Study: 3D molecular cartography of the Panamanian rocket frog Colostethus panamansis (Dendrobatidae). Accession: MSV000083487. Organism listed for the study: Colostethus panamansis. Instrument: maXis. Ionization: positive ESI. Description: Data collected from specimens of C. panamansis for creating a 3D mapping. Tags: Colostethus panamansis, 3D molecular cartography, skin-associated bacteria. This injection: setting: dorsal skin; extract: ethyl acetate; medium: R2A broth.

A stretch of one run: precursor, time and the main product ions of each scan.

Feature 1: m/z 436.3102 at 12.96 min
(111.008 7)
(120.007 14)
(149.023 100)
(150.025 10)
(167.034 13)
(179.037 35)
(305.218 8)
(326.269 14)
(390.239 10)
(434.238 10)

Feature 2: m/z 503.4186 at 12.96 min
(112.074 33)
(112.113 29)
(183.061 42)
(196.131 30)
(361.189 36)
(373.211 28)
(382.168 31)
(396.245 28)
(501.378 54)
(503.413 100)

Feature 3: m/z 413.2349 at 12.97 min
(119.083 2)
(151.078 2)
(171.005 8)
(189.015 41)
(190.018 4)
(191.021 2)
(301.140 100)
(302.146 18)
(303.149 5)
(319.153 3)

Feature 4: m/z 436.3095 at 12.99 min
(107.089 11)
(119.082 7)
(133.033 7)
(149.023 100)
(179.032 16)
(180.038 7)
(237.241 9)
(365.150 9)
(377.266 8)
(433.365 8)

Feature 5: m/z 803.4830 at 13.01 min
(189.015 3)
(197.077 3)
(301.141 19)
(302.147 3)
(345.273 2)
(407.244 3)
(413.264 100)
(414.265 19)
(415.271 3)
(685.434 3)

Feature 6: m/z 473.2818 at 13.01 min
(188.054 8)
(249.067 25)
(305.128 47)
(306.130 19)
(361.190 100)
(362.197 23)
(413.267 15)
(414.277 9)
(417.262 10)
(471.365 9)

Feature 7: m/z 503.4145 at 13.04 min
(166.109 47)
(205.153 42)
(212.026 45)
(295.152 50)
(342.332 58)
(377.259 43)
(396.241 71)
(429.231 49)
(501.344 100)
(501.408 46)

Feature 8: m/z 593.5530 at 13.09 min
(132.985 8)
(172.976 6)
(179.076 6)
(309.324 18)
(310.310 100)
(311.314 19)
(327.336 36)
(328.344 6)
(391.298 6)
(547.276 6)

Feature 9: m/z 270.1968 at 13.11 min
(98.062 6)
(126.092 7)
(140.106 14)
(167.115 25)
(168.102 38)
(169.092 6)
(207.146 21)
(225.158 100)
(226.141 19)
(226.160 13)

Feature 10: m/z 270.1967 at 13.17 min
(98.060 8)
(140.108 5)
(167.118 25)
(168.102 53)
(169.085 10)
(193.130 5)
(207.150 18)
(224.127 7)
(225.159 100)
(226.145 21)

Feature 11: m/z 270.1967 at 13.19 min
(98.058 6)
(126.092 7)
(140.105 16)
(167.117 20)
(168.102 45)
(169.087 8)
(207.148 20)
(224.125 6)
(225.158 100)
(226.143 19)

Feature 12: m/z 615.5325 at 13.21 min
(158.072 84)
(206.115 99)
(224.066 72)
(327.164 91)
(351.046 68)
(353.185 68)
(383.172 87)
(559.530 100)
(560.517 66)
(603.403 72)
